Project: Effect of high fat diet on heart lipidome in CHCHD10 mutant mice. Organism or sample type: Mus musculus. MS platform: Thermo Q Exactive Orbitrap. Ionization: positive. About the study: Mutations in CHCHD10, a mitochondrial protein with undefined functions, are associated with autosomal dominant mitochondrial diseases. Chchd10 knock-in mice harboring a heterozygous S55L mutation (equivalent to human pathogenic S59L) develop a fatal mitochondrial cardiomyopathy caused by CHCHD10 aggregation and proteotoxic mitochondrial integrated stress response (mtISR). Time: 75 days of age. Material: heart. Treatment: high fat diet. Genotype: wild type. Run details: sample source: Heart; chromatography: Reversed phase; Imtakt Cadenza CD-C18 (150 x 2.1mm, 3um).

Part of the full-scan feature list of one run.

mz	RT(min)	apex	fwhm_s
862.748	23.04	4.5e6	25
727.566	23.04	3.5e6	9
549.393	23.04	3.3e6	9
630.553	23.04	2.8e6	16
313.289	23.04	2.4e6	8
355.336	23.04	6.1e5	8
739.566	23.06	5.3e6	9
699.535	23.06	5.1e6	9
838.669	23.06	5.0e6	7
507.346	23.06	4.9e6	9
700.538	23.06	4.7e6	7
599.554	23.06	4.7e6	8
327.304	23.06	4.6e6	9
387.252	23.06	4.0e6	7
545.508	23.06	3.9e6	8
617.456	23.06	3.9e6	8
1143.366	23.06	3.4e6	9
823.658	23.06	3.0e6	7
796.708	23.06	2.8e6	11
631.472	23.06	2.7e6	9
395.367	23.06	2.6e6	9
796.569	23.06	2.5e6	7
463.429	23.06	2.5e6	6
1142.367	23.06	2.4e6	7
589.425	23.06	2.4e6	9
657.488	23.06	2.4e6	6
477.445	23.06	2.2e6	11
413.268	23.06	2.1e6	8
439.284	23.06	2.0e6	9
381.351	23.06	2.0e6	8
367.335	23.06	1.9e6	6
781.612	23.06	1.8e6	7
263.127	23.06	1.8e6	6
319.190	23.06	1.6e6	8
345.206	23.06	1.5e6	5
475.429	23.06	1.4e6	6
537.393	23.06	1.4e6	7
299.273	23.06	1.4e6	6
612.558	23.06	1.4e6	6
381.242	23.06	1.3e6	7
449.413	23.06	7.9e5	9
883.692	23.06	7.5e5	8
696.650	23.06	7.1e5	14
421.382	23.06	5.6e5	9
385.237	23.06	5.0e5	12
575.409	23.08	4.5e6	9
481.331	23.08	3.2e6	8
685.519	23.08	2.8e6	9
563.409	23.08	2.8e6	9
409.382	23.08	2.6e6	7
465.445	23.08	2.1e6	9
453.300	23.08	2.1e6	7
521.362	23.08	2.1e6	8
341.320	23.08	2.1e6	7
611.555	23.08	1.9e6	8
643.472	23.08	1.9e6	9
427.284	23.08	1.8e6	7
259.242	23.08	1.5e6	11
597.539	23.08	6.6e5	11
423.289	23.08	6.4e5	12
725.549	23.08	6.2e5	9
355.226	23.08	4.5e5	11
287.273	23.08	4.4e5	9
331.190	23.10	3.6e6	9
833.584	23.10	3.4e6	11
495.347	23.10	2.9e6	9
585.539	23.10	1.9e6	8
271.242	23.10	1.2e6	7
285.258	23.10	1.2e6	7
435.398	23.10	1.2e6	6
273.257	23.10	1.2e6	7
532.411	23.10	1.2e6	96
522.366	23.10	1.2e6	5
369.351	23.10	7.0e5	26
731.575	23.10	6.0e5	12
333.206	23.10	3.6e5	6
788.675	23.14	2.0e6	21
836.730	23.14	1.8e6	6
938.779	23.14	1.4e6	21
966.753	23.14	1.2e6	9
617.513	23.14	9.2e5	19
974.873	23.16	2.0e6	15
407.367	23.16	7.4e5	5
964.794	23.16	7.2e5	5
678.676	23.16	6.9e5	11
632.634	23.16	6.8e5	12
960.818	23.16	6.6e5	5
593.587	23.16	6.6e5	5
899.768	23.18	2.8e6	15
383.330	23.18	2.5e6	9
873.753	23.18	2.3e6	13
960.859	23.18	1.3e6	15
623.503	23.18	6.7e5	18
824.732	23.18	5.5e5	12
724.643	23.18	4.2e5	6
473.398	23.18	4.0e5	5
648.738	23.20	4.1e6	8
838.695	23.20	1.3e6	6
1187.750	23.20	7.2e5	9
732.722	23.20	4.9e5	9
763.663	23.20	4.8e5	6
810.717	23.20	4.4e5	13
968.819	23.20	3.9e5	8
651.648	23.20	3.7e5	14
940.738	23.20	3.2e5	5
994.821	23.20	2.6e5	5
604.537	23.22	3.1e6	25
864.707	23.22	2.5e6	11
1000.890	23.22	1.7e6	15
890.724	23.22	1.6e6	14
789.680	23.22	1.1e6	11
987.877	23.22	1.0e6	11
662.947	23.22	8.6e5	44
948.856	23.22	8.4e5	17
939.784	23.22	5.7e5	11
710.702	23.22	3.8e5	5
710.665	23.22	3.7e5	7
920.310	23.22	3.6e5	13
551.503	23.22	3.4e5	34
698.255	23.22	3.0e5	29
754.728	23.22	2.9e5	8
633.530	23.22	2.9e5	25
942.753	23.24	4.5e6	16
1032.835	23.24	3.6e6	11
992.770	23.24	3.5e6	8
842.709	23.24	2.6e6	9
724.717	23.24	1.2e6	11
794.645	23.24	6.8e5	12
776.675	23.24	5.5e5	12
925.783	23.24	5.3e5	10
661.951	23.24	5.0e5	25
844.714	23.24	4.8e5	7
834.717	23.24	4.7e5	11
648.462	23.24	4.5e5	23
587.539	23.24	3.7e5	14
932.826	23.24	3.7e5	17
973.860	23.24	3.3e5	12
684.649	23.24	2.8e5	7
438.379	23.24	2.7e5	26
959.842	23.24	2.5e5	22
549.487	23.24	2.2e5	7
838.748	23.26	1.5e6	14
1018.783	23.26	7.6e5	12
635.541	23.26	7.1e5	12
385.273	23.26	6.8e5	35
522.561	23.26	5.3e5	8
341.305	23.26	4.3e5	22
681.694	23.26	3.5e5	7
911.804	23.26	3.0e5	8
846.791	23.26	2.7e5	6
610.184	23.26	2.5e5	10
684.613	23.26	2.4e5	14
848.291	23.26	2.3e5	12
738.660	23.28	4.1e6	11
712.645	23.28	2.6e6	11
986.873	23.28	1.1e6	14
885.789	23.28	1.0e6	13
815.696	23.28	8.6e5	6
998.872	23.28	6.7e5	8
737.057	23.28	6.1e5	42
997.866	23.28	6.0e5	8
614.571	23.28	4.8e5	14
1023.883	23.28	3.5e5	6
931.809	23.28	3.3e5	10
398.435	23.28	3.3e5	5
773.274	23.28	2.7e5	11
606.552	23.28	2.6e5	18
876.801	23.30	4.8e6	5
902.817	23.30	3.9e6	5
874.788	23.30	3.3e6	5
810.600	23.30	3.1e6	10
786.600	23.30	2.5e6	10
1008.835	23.30	2.3e6	11
848.769	23.30	2.0e6	5
850.785	23.30	2.0e6	5
806.569	23.30	1.9e6	5
792.553	23.30	1.3e6	22
758.568	23.30	1.3e6	7
782.570	23.30	1.3e6	7
835.602	23.30	1.2e6	12
768.553	23.30	1.2e6	7
836.614	23.30	1.1e6	7
367.336	23.30	1.1e6	8
946.841	23.30	1.1e6	17
1070.850	23.30	1.1e6	12
872.772	23.30	1.1e6	6
808.583	23.30	1.0e6	5
338.341	23.30	8.7e5	37
789.620	23.30	7.6e5	18
776.558	23.30	7.5e5	18
761.587	23.30	7.5e5	12
787.668	23.30	7.4e5	11
784.584	23.30	7.3e5	6
846.754	23.30	6.5e5	6
822.754	23.30	5.9e5	14
802.692	23.30	5.4e5	11
860.732	23.30	4.7e5	11
967.813	23.30	4.6e5	18
634.540	23.30	4.5e5	32
956.801	23.30	4.2e5	8
